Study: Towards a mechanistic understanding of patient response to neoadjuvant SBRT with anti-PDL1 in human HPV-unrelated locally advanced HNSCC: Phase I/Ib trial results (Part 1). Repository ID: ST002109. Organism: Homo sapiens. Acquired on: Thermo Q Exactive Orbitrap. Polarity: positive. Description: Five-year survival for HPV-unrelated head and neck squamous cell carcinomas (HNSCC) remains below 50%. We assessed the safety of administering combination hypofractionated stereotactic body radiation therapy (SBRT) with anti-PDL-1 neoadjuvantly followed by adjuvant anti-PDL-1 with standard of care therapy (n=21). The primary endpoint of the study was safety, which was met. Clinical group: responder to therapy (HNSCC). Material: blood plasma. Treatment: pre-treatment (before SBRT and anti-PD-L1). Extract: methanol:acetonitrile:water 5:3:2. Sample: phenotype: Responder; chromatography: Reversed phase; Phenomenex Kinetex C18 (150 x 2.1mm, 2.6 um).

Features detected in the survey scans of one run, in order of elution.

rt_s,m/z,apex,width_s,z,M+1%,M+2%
190,168.065,1.5e4,6,-,-,-
190,109.023,1.4e4,4,-,-,-
190,124.059,2.2e4,15,-,-,-
190,281.165,1.8e4,4,-,-,-
191,82.946,4.9e4,21,-,-,-
191,113.060,4.7e4,9,-,-,-
191,186.131,2.0e4,6,-,-,-
191,138.079,1.4e4,5,-,-,-
191,194.104,1.4e4,3,-,-,-
191,125.046,1.3e4,5,-,-,-
191,206.067,1.7e4,4,-,-,-
191,88.096,1.3e4,3,-,-,-
191,123.055,2.9e5,18,-,-,-
191,87.056,2.3e5,17,-,-,-
191,111.056,2.2e5,16,-,-,-
191,141.079,1.5e5,52,-,-,-
191,114.092,1.2e5,39,-,-,-
191,87.081,8.4e4,32,-,-,-
191,105.091,7.3e4,40,-,-,-
191,82.042,3.6e4,12,-,-,-
191,159.113,3.0e4,15,-,-,-
191,142.089,2.8e4,22,-,-,-
191,447.117,2.1e4,17,-,-,-
191,668.176,2.1e4,20,-,-,-
191,154.093,1.9e4,7,-,-,-
191,154.086,1.9e4,17,-,-,-
191,166.134,1.8e4,2,-,-,-
191,83.074,1.8e4,6,-,-,-
191,148.050,1.8e4,3,-,-,-
191,102.068,1.7e4,2,-,-,-
191,103.956,1.7e4,2,-,-,-
191,142.050,1.7e4,7,-,-,-
191,164.095,1.5e4,3,-,-,-
191,152.070,1.5e4,3,-,-,-
191,153.127,1.4e4,2,-,-,-
192,197.067,1.9e4,14,-,-,-
192,151.069,1.5e4,6,-,-,-
192,176.082,1.2e4,8,-,-,-
192,146.117,7.1e4,2,-,-,-
192,135.055,1.6e4,8,-,-,-
192,281.247,1.3e4,5,-,-,-
193,115.076,1.3e4,2,-,-,-
193,97.053,3.7e4,4,-,-,-
193,259.130,1.6e4,4,-,-,-
193,208.083,1.4e4,4,-,-,-
194,108.081,2.3e4,13,-,-,-
194,239.133,2.5e4,30,-,-,-
194,164.069,2.0e4,3,-,-,-
195,104.107,3.1e5,2,-,-,-
195,150.128,1.6e4,3,-,-,-
195,217.096,1.5e4,2,-,-,-
195,89.035,2.4e4,2,-,-,-
195,109.102,1.7e4,3,-,-,-
195,114.030,1.6e4,9,-,-,-
196,796.581,2.5e4,5,-,-,-
196,97.040,1.9e5,31,-,-,-
196,780.550,1.6e5,6,-,-,-
196,786.599,1.4e5,6,-,-,-
196,430.380,1.1e5,6,-,-,-
196,297.082,1.1e5,50,-,-,-
196,100.076,1.0e5,42,-,-,-
196,808.582,9.4e4,6,1,53,-
196,82.639,7.3e4,1,-,-,-
196,83.486,7.2e4,2,-,-,-
196,103.051,7.1e4,16,-,-,-
196,198.087,6.8e4,46,-,-,-
196,804.550,6.5e4,7,-,-,-
196,785.587,6.2e4,7,-,-,-
196,158.056,4.7e4,4,-,-,-
196,144.065,4.5e4,48,-,-,-
196,142.134,3.3e4,26,-,-,-
196,166.134,3.3e4,15,-,-,-
196,788.611,3.2e4,4,-,-,-
196,838.509,2.9e4,2,-,-,-
196,554.175,2.8e4,4,-,-,-
196,464.131,2.6e4,5,-,-,-
196,76.059,2.5e4,11,-,-,-
196,138.055,2.4e4,14,-,-,-
196,102.068,2.2e4,8,-,-,-
196,271.226,2.2e4,12,-,-,-
196,87.045,2.1e4,12,-,-,-
196,159.076,2.5e5,47,1,8,-
196,82.053,2.2e5,40,-,-,-
196,141.066,1.7e5,40,-,-,-
196,129.066,1.7e5,35,-,-,-
196,131.082,1.5e5,53,-,-,-
196,116.071,8.0e4,47,-,-,-
196,207.124,6.7e4,30,-,-,-
196,97.053,5.1e4,4,-,-,-
196,748.583,3.9e4,12,-,-,-
196,114.068,3.6e4,31,-,-,-
196,164.095,2.9e4,3,-,-,-
196,254.248,2.4e4,2,-,-,-
196,75.032,2.1e4,8,-,-,-
196,89.048,1.6e4,4,-,-,-
197,445.367,3.3e4,6,-,-,-
197,99.069,2.3e4,6,-,-,-
197,84.069,2.0e4,8,-,-,-
197,152.101,2.0e4,3,-,-,-
197,269.211,1.9e4,6,-,-,-
197,98.097,1.7e4,6,-,-,-
197,168.096,1.6e4,3,-,-,-
197,297.242,1.5e4,4,-,-,-
197,113.060,5.0e4,10,-,-,-
197,206.067,1.9e4,2,-,-,-
197,135.055,1.9e4,5,-,-,-
197,158.081,1.5e4,7,-,-,-
197,149.082,3.5e5,12,-,-,-
197,123.055,3.4e5,6,-,-,-
197,150.066,2.2e5,20,1,10,-
197,82.042,4.3e4,6,-,-,-
197,124.063,4.1e4,34,-,-,-
197,199.988,3.3e4,5,-,-,-
198,69.046,3.1e5,13,-,-,-
198,144.982,2.9e5,21,-,-,-
198,155.056,2.3e4,7,-,-,-
198,157.097,2.0e4,7,-,-,-
198,164.057,1.5e4,3,-,-,-
198,166.080,2.3e4,8,-,-,-
198,668.176,2.1e4,2,-,-,-
198,226.967,1.8e4,5,-,-,-
199,164.105,2.4e4,6,-,-,-
199,201.096,2.3e4,7,-,-,-
199,205.096,2.2e4,9,-,-,-
199,217.096,2.0e4,3,-,-,-
199,221.103,1.6e4,4,-,-,-
199,104.107,3.6e5,1,-,-,-
199,80.949,1.4e5,18,-,-,-
199,169.145,4.3e4,10,-,-,-
199,131.533,2.3e4,4,-,-,-
199,611.167,2.0e4,4,-,-,-
199,75.101,2.0e4,2,-,-,-
199,299.258,1.9e4,3,-,-,-
199,206.067,1.5e4,2,-,-,-
200,254.248,2.3e4,4,-,-,-
200,112.040,3.7e4,18,-,-,-
200,180.113,3.4e4,30,-,-,-
200,231.099,3.0e4,5,-,-,-
200,198.077,2.6e4,4,-,-,-
200,85.053,2.4e4,33,-,-,-
200,158.071,2.4e4,4,-,-,-
200,212.093,2.4e4,6,-,-,-
200,236.114,1.8e4,4,-,-,-
200,128.071,4.5e4,32,-,-,-
200,86.037,3.1e4,11,-,-,-
200,224.011,2.1e4,3,-,-,-
200,187.085,2.1e4,2,-,-,-
200,167.081,2.0e4,5,-,-,-
201,83.081,3.5e4,24,-,-,-
201,101.048,3.4e4,36,-,-,-
201,83.037,3.1e4,13,-,-,-
201,734.567,2.5e4,5,-,-,-
201,164.095,2.4e4,3,-,-,-
201,762.590,2.3e4,4,-,-,-
201,81.054,2.3e4,5,-,-,-
201,240.232,2.0e4,5,-,-,-
201,146.117,6.1e4,3,-,-,-
202,70.049,1.7e4,2,-,-,-
202,155.129,9.6e4,16,-,-,-
202,832.580,2.8e4,5,-,-,-
202,181.145,3.1e4,13,-,-,-
202,217.104,3.0e4,12,-,-,-
202,122.097,2.6e4,4,-,-,-
203,167.129,9.4e4,7,-,-,-
203,114.103,6.9e4,4,-,-,-
203,296.294,6.8e4,3,-,-,-
203,89.071,4.1e4,27,-,-,-
203,127.123,2.6e4,15,-,-,-
203,98.097,1.8e4,4,-,-,-
204,113.108,1.8e5,15,-,-,-
204,179.129,5.7e4,26,-,-,-
204,106.050,5.0e4,13,-,-,-
204,116.058,4.3e4,15,-,-,-
204,184.957,3.7e4,35,-,-,-
204,145.985,2.2e4,9,-,-,-
204,97.053,5.9e4,10,-,-,-
204,171.076,3.1e4,36,-,-,-
204,87.045,2.4e4,6,-,-,-
204,123.069,2.2e4,4,-,-,-
204,271.226,2.1e4,4,-,-,-
204,220.083,5.1e4,11,-,-,-
204,225.098,4.7e4,29,-,-,-
204,86.084,3.7e4,11,-,-,-
204,208.957,3.5e4,19,-,-,-
204,127.062,2.8e4,16,-,-,-
204,213.098,2.1e4,4,-,-,-
204,88.096,2.1e4,5,-,-,-
204,110.522,2.0e4,3,-,-,-
204,554.175,1.8e4,2,-,-,-
205,109.076,3.2e5,18,-,-,-
205,218.103,3.1e5,20,1,12,-
205,126.066,2.9e5,31,-,-,-
205,135.067,2.9e5,30,-,-,-
205,177.077,2.8e5,31,1,11,-
205,150.066,2.6e5,27,-,-,-
205,147.066,2.3e5,30,-,-,-
205,142.061,2.1e5,31,-,-,-
205,238.130,1.7e5,89,1,13,-
205,206.104,1.7e5,21,-,-,-
205,136.051,1.5e5,30,-,-,-
